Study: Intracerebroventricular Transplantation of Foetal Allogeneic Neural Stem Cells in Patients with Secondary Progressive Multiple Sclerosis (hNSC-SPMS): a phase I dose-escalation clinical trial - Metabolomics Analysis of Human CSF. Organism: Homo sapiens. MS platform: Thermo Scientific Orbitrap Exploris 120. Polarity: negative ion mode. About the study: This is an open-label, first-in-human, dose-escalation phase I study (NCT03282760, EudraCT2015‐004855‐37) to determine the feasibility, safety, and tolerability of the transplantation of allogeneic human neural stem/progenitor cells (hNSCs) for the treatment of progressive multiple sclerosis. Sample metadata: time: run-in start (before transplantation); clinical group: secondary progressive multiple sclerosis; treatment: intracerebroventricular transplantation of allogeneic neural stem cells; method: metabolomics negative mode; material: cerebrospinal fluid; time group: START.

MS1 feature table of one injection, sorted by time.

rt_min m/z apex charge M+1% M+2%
2.68 121.0155 7.3e4 - - -
2.69 347.0758 1.5e6 - - -
2.69 623.2056 1.3e6 1 62 39
2.69 239.0776 1.2e6 1 10 8
2.69 374.1169 9.2e5 1 27 -
2.69 731.0666 8.4e5 1 59 47
2.69 118.9328 7.2e5 - - -
2.69 227.2017 6.3e5 1 20 -
2.69 127.0013 5.8e5 - - -
2.69 281.0702 5.4e5 - - -
2.69 315.0931 4.5e5 - - -
2.69 216.8538 4.3e5 - - -
2.69 88.0040 3.4e5 - - -
2.69 348.0750 3.3e5 - - -
2.69 149.0608 3.2e5 - - -
2.69 785.0535 2.8e5 - - -
2.69 165.0194 2.7e5 - - -
2.69 787.0510 2.6e5 - - -
2.69 171.1028 2.3e5 - - -
2.69 326.1877 2.3e5 - - -
2.69 119.9470 2.2e5 - - -
2.69 156.9123 1.9e5 - - -
2.69 130.9573 1.8e5 - - -
2.69 179.0561 1.8e5 - - -
2.69 469.2831 1.8e5 - - -
2.69 285.0831 1.7e5 - - -
2.69 365.1641 1.6e5 - - -
2.69 172.9579 1.6e5 - - -
2.69 241.2173 1.5e5 - - -
2.69 71.0139 1.4e5 - - -
2.69 136.9912 1.4e5 - - -
2.69 215.0329 1.4e5 - - -
2.69 92.9280 1.3e5 - - -
2.69 819.5950 1.3e5 - - -
2.69 171.1391 1.3e5 - - -
2.69 159.0662 1.2e5 - - -
2.69 392.3169 1.1e5 - - -
2.69 240.0772 1.1e5 - - -
2.69 173.0455 8.4e4 - - -
2.69 257.1759 8.2e4 - - -
2.69 89.0244 8.6e5 - - -
2.69 221.1215 4.8e5 - - -
2.69 94.9807 2.4e5 - - -
2.69 557.4971 1.5e5 - - -
2.69 374.0446 1.2e5 - - -
2.69 354.1049 1.1e5 - - -
2.69 179.0350 1.1e5 - - -
2.69 157.0507 6.9e4 - - -
2.69 201.9062 6.9e4 - - -
2.69 431.0871 6.4e5 1 24 15
2.69 825.1140 1.9e5 1 43 -
2.69 297.2434 1.1e5 - - -
2.69 669.1206 1.0e5 - - -
2.69 255.0877 8.5e4 - - -
2.69 551.3621 8.4e4 - - -
2.69 886.1114 7.2e4 - - -
2.70 463.0589 3.6e5 - - -
2.70 589.0857 2.2e5 - - -
2.70 587.1063 1.6e5 - - -
2.70 372.2939 1.3e5 - - -
2.70 597.0982 8.4e4 - - -
2.70 821.1165 1.2e6 1 78 53
2.70 372.0649 1.0e6 - - -
2.70 300.0256 9.8e5 - - -
2.70 373.0627 6.7e5 1 23 -
2.70 389.0765 5.5e5 1 31 16
2.70 167.0377 3.8e5 - - -
2.70 431.0326 3.2e5 1 29 19
2.70 167.0201 2.8e5 - - -
2.70 524.1118 2.2e5 - - -
2.70 349.0551 1.4e5 - - -
2.70 721.1471 1.2e5 - - -
2.70 585.1271 8.9e4 - - -
2.71 857.0930 8.8e5 1 78 102
2.71 501.0862 2.7e5 - - -
2.71 597.0813 2.3e5 1 44 -
2.71 655.0688 1.4e5 - - -
2.71 649.0890 1.3e5 - - -
2.71 651.0860 1.2e5 - - -
2.71 135.0425 1.0e5 - - -
2.71 573.1086 6.9e4 - - -
2.71 393.2961 6.6e4 - - -
2.71 717.1052 1.3e6 1 66 44
2.71 789.0354 7.9e5 1 78 56
2.71 753.1028 1.2e5 - - -
2.71 277.1843 1.1e5 - - -
2.71 818.1789 7.0e4 - - -
2.72 93.0200 1.4e5 - - -
2.72 579.0700 6.7e4 - - -
2.72 649.0522 1.4e5 - - -
2.72 838.1856 1.1e5 - - -
2.72 571.1117 9.0e4 - - -
2.73 951.1247 4.1e5 1 65 68
2.73 610.1545 1.1e5 - - -
2.73 649.1256 7.2e4 - - -
2.73 446.0846 7.0e4 - - -
2.73 519.1036 1.4e6 1 44 28
2.73 896.1833 1.1e6 1 83 64
2.73 361.2595 3.2e5 - - -
2.73 749.1337 1.7e5 - - -
2.73 817.1781 1.6e5 - - -
2.73 449.3119 1.6e5 - - -
2.73 672.1491 1.5e5 - - -
2.73 317.1067 1.3e5 - - -
2.73 353.2277 1.3e5 - - -
2.73 902.5215 1.0e5 - - -
2.73 594.3752 9.8e4 - - -
2.73 403.3249 9.7e4 - - -
2.73 169.8338 9.5e4 - - -
2.73 611.1513 8.1e4 - - -
2.73 391.2888 7.4e4 - - -
2.73 557.4972 8.6e5 1 33 -
2.73 463.3278 3.9e5 1 25 -
2.73 351.2307 3.7e5 - - -
2.73 323.1896 2.0e5 - - -
2.73 439.2833 1.7e5 - - -
2.73 303.2329 1.5e5 - - -
2.73 930.1327 7.3e4 - - -
2.73 677.5493 7.1e4 - - -
2.74 309.2047 3.2e5 - - -
2.74 701.5942 2.7e5 1 50 -
2.74 785.0535 2.7e5 1 63 75
2.74 635.4745 1.7e5 - - -
2.74 657.1017 8.8e4 - - -
2.74 126.9359 8.4e4 - - -
2.74 661.0238 7.8e4 - - -
2.74 168.9894 6.7e4 - - -
2.74 685.1152 2.3e5 1 42 38
2.74 135.9710 1.6e5 - - -
2.74 749.0767 8.5e4 - - -
2.74 611.3293 6.9e4 - - -
2.74 669.1749 6.9e4 - - -
2.75 901.1817 8.4e4 - - -
2.75 93.0014 7.6e4 - - -
2.75 173.0455 6.6e4 - - -
2.75 141.0170 1.4e6 - - -
2.75 300.0256 4.6e5 - - -
2.75 645.1305 4.0e5 1 60 66
2.75 609.1537 2.1e5 - - -
2.75 241.0390 1.8e5 - - -
2.75 797.1266 1.7e5 1 63 59
2.75 522.1009 1.4e5 - - -
2.75 167.8367 1.3e5 - - -
2.75 150.0092 1.2e5 - - -
2.75 739.1027 1.2e5 - - -
2.75 729.0867 8.4e4 1 63 -
2.75 931.1309 8.1e4 - - -
2.75 89.0422 7.2e4 - - -
2.76 633.0577 1.4e6 1 50 64
2.76 149.0095 1.2e6 - - -
2.76 167.0377 8.4e5 - - -
2.76 298.0463 6.8e5 1 10 -
2.76 879.2147 5.6e5 - - -
2.76 599.0603 4.0e5 1 34 36
2.76 725.0871 3.2e5 1 58 72
2.76 315.0579 2.8e5 - - -
2.76 92.0217 1.8e5 - - -
2.76 881.2128 1.7e5 - - -
2.76 387.0972 1.5e5 - - -
2.76 648.1279 1.4e5 - - -
2.76 93.0207 1.4e5 - - -
2.76 613.0757 1.3e5 - - -
2.76 817.1570 1.2e5 1 70 -
2.76 715.0168 1.0e5 - - -
2.76 92.0254 9.8e4 - - -
2.76 505.0514 9.4e4 - - -
2.76 224.8035 8.8e4 - - -
2.76 151.0065 8.5e4 - - -
2.76 741.1006 8.2e4 - - -
2.76 321.0626 7.8e4 - - -
2.76 133.9918 6.7e4 - - -
2.76 662.0749 6.5e4 - - -
2.76 660.0763 2.2e5 - - -
2.76 891.2311 2.0e5 1 74 62
2.76 167.0201 1.6e5 - - -
2.76 603.0863 8.2e4 - - -
2.76 110.9758 7.6e4 - - -
2.77 567.0884 1.4e6 1 47 25
2.77 584.0786 1.1e6 1 36 28
2.77 561.0529 5.9e5 - - -
2.77 564.0886 1.8e5 - - -
2.77 639.0181 1.3e5 - - -
2.77 166.0405 1.3e6 1 5 -
2.77 149.0096 1.1e6 - - -
2.77 241.0630 5.1e5 - - -
2.77 299.0440 4.5e5 - - -
2.77 225.0619 4.1e5 - - -
2.77 316.0743 3.1e5 - - -
2.77 880.2148 2.8e5 - - -
2.77 226.0248 2.3e5 - - -
2.77 74.9908 2.2e5 - - -
2.78 577.0842 1.6e6 1 26 -
2.78 877.2157 1.0e6 1 66 -
2.78 595.1019 8.8e5 1 28 18
2.78 451.0573 6.3e5 - - -
2.78 655.0500 6.2e5 1 67 -
2.78 302.9850 6.2e5 - - -
2.78 242.0560 4.0e5 - - -
2.78 435.0454 2.8e5 - - -
2.78 529.0669 2.7e5 - - -
